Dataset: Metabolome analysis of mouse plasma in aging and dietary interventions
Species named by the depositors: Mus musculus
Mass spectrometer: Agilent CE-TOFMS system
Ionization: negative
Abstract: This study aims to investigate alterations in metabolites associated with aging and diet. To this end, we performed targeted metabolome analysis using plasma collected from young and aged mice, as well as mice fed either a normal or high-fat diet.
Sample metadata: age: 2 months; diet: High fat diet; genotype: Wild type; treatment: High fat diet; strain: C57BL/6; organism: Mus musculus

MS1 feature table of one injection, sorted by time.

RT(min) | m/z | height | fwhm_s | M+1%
20.52 | 60.881 | 2.5e3 | 8 | -
20.52 | 62.028 | 2.4e3 | 16 | -
20.52 | 61.811 | 1.5e3 | 5 | -
20.54 | 58.892 | 4.2e3 | 4 | -
20.55 | 58.701 | 4.1e3 | 6 | -
20.55 | 118.863 | 1.6e3 | 5 | -
20.55 | 61.591 | 1.5e3 | 5 | -
20.56 | 120.933 | 2.3e3 | 7 | -
20.56 | 61.710 | 1.5e3 | 4 | -
20.57 | 60.709 | 3.0e3 | 4 | -
20.58 | 120.275 | 5.3e3 | 6 | -
20.58 | 60.383 | 4.6e3 | 5 | -
20.58 | 61.163 | 2.4e3 | 16 | -
20.58 | 96.974 | 1.8e3 | 68 | -
20.59 | 199.165 | 2.6e3 | 9 | -
20.59 | 124.035 | 1.6e3 | 5 | -
20.60 | 120.479 | 4.0e3 | 4 | -
20.60 | 199.170 | 2.6e3 | 10 | -
20.61 | 120.243 | 5.5e3 | 5 | -
20.62 | 120.818 | 2.7e3 | 9 | -
20.62 | 121.227 | 2.1e3 | 4 | -
20.64 | 144.991 | 2.9e3 | 44 | -
20.65 | 121.330 | 2.0e3 | 6 | -
20.66 | 121.471 | 1.7e3 | 9 | -
20.67 | 92.224 | 4.3e3 | 6 | -
20.67 | 120.972 | 2.4e3 | 4 | -
20.67 | 123.990 | 1.7e3 | 11 | -
20.69 | 58.732 | 4.2e3 | 13 | -
20.69 | 58.625 | 3.7e3 | 5 | -
20.69 | 118.211 | 2.0e3 | 5 | -
20.69 | 118.325 | 1.9e3 | 11 | -
20.69 | 61.884 | 1.4e3 | 8 | -
20.71 | 60.877 | 2.6e3 | 4 | -
20.73 | 92.370 | 2.7e3 | 4 | -
20.74 | 60.202 | 6.2e3 | 5 | -
20.75 | 61.117 | 2.5e3 | 6 | -
20.76 | 60.745 | 2.9e3 | 7 | -
20.76 | 122.042 | 2.7e3 | 8 | -
20.77 | 120.805 | 2.7e3 | 7 | -
20.77 | 120.831 | 2.6e3 | 6 | -
20.77 | 199.170 | 2.5e3 | 7 | -
20.77 | 62.024 | 2.4e3 | 6 | -
20.78 | 60.573 | 3.7e3 | 5 | -
20.78 | 61.213 | 2.4e3 | 5 | -
20.78 | 121.573 | 1.6e3 | 5 | -
20.79 | 92.336 | 2.9e3 | 9 | -
20.80 | 194.984 | 3.1e3 | 18 | -
20.81 | 119.962 | 6.4e3 | 11 | -
20.81 | 61.136 | 2.6e3 | 6 | -
20.83 | 60.773 | 3.0e3 | 7 | -
20.83 | 65.999 | 1.6e3 | 14 | -
20.84 | 121.227 | 2.2e3 | 7 | -
20.84 | 61.395 | 1.8e3 | 7 | -
20.85 | 58.767 | 4.0e3 | 6 | -
20.85 | 61.090 | 2.9e3 | 13 | -
20.85 | 118.356 | 2.1e3 | 6 | -
20.87 | 60.184 | 6.7e3 | 9 | -
20.88 | 119.644 | 1.2e4 | 3 | -
20.88 | 60.207 | 6.2e3 | 7 | -
20.88 | 58.598 | 3.3e3 | 4 | -
20.88 | 92.644 | 1.4e3 | 7 | -
20.89 | 92.191 | 5.3e3 | 15 | -
20.89 | 60.546 | 3.7e3 | 7 | -
20.89 | 342.087 | 2.4e3 | 19 | -
20.89 | 118.933 | 1.7e3 | 7 | -
20.90 | 61.527 | 1.8e3 | 12 | -
20.90 | 61.728 | 1.5e3 | 13 | -
20.91 | 106.021 | 2.0e3 | 12 | -
20.93 | 58.892 | 4.1e3 | 7 | -
20.93 | 60.954 | 2.4e3 | 5 | -
20.93 | 121.445 | 1.8e3 | 10 | -
20.94 | 62.032 | 2.5e3 | 5 | -
20.95 | 94.015 | 4.6e3 | 21 | -
20.95 | 61.464 | 1.8e3 | 6 | -
20.96 | 77.997 | 3.8e3 | 19 | -
20.96 | 92.314 | 3.0e3 | 3 | -
20.96 | 61.236 | 2.2e3 | 6 | -
20.97 | 60.121 | 8.5e3 | 4 | -
20.97 | 120.173 | 7.1e3 | 8 | -
20.97 | 60.664 | 3.3e3 | 4 | -
20.97 | 61.140 | 2.4e3 | 11 | -
20.98 | 60.166 | 6.8e3 | 11 | -
20.99 | 60.686 | 3.0e3 | 3 | -
20.99 | 92.436 | 2.5e3 | 5 | -
20.99 | 124.035 | 1.5e3 | 11 | -
21.00 | 121.215 | 2.2e3 | 7 | -
21.00 | 61.651 | 1.6e3 | 5 | -
21.01 | 118.072 | 1.8e3 | 7 | -
21.03 | 58.794 | 4.0e3 | 4 | -
21.03 | 60.714 | 3.2e3 | 5 | -
21.04 | 58.617 | 3.8e3 | 3 | -
21.05 | 59.869 | 8.5e3 | 5 | -
21.06 | 94.018 | 3.8e3 | 5 | -
21.07 | 120.984 | 2.4e3 | 5 | -
21.07 | 121.342 | 2.0e3 | 5 | -
21.08 | 58.812 | 4.2e3 | 5 | -
21.08 | 65.998 | 1.5e3 | 28 | -
21.09 | 124.040 | 1.5e3 | 7 | -
21.09 | 61.847 | 1.5e3 | 7 | -
21.10 | 154.999 | 1.7e3 | 5 | -
